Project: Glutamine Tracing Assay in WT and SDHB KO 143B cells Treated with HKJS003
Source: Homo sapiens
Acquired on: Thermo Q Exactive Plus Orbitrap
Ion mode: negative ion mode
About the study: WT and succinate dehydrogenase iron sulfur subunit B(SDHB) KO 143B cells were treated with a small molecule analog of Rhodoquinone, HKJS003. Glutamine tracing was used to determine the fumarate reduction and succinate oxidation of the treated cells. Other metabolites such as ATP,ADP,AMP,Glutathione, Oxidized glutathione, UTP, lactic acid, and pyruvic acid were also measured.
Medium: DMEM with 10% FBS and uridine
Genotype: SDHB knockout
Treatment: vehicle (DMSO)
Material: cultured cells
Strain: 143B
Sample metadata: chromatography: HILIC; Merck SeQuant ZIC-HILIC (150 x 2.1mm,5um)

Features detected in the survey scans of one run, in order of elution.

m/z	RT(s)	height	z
188.082	278	5.7e4	-
199.098	278	5.6e4	-
219.088	278	5.4e4	-
271.095	278	5.2e4	-
173.118	278	5.2e4	-
217.073	278	5.1e4	-
220.084	278	5.1e4	-
176.065	278	5.0e4	-
96.044	278	5.0e4	-
149.054	278	4.9e4	-
82.953	279	3.0e5	-
84.950	279	1.1e5	-
256.059	279	9.2e4	-
170.046	279	7.5e4	-
218.117	279	7.4e4	-
218.083	279	6.9e4	-
134.048	279	6.7e4	-
218.125	279	5.3e4	-
141.066	279	5.1e4	-
76.003	281	3.1e5	-
190.036	281	8.0e4	-
196.072	281	7.3e4	-
89.036	282	6.1e4	-
72.992	282	5.5e4	-
155.045	282	4.9e4	-
131.047	283	9.7e4	-
254.080	283	7.7e4	-
137.966	283	5.7e4	-
151.039	283	4.9e4	-
166.017	285	3.9e5	-
235.072	285	1.3e5	-
227.105	285	8.6e4	-
148.006	286	9.8e4	-
144.066	288	9.7e4	-
405.165	288	6.6e4	1
219.175	288	5.5e4	-
163.039	289	8.8e4	-
137.986	289	6.4e4	-
113.060	289	5.6e4	-
146.045	291	2.9e5	-
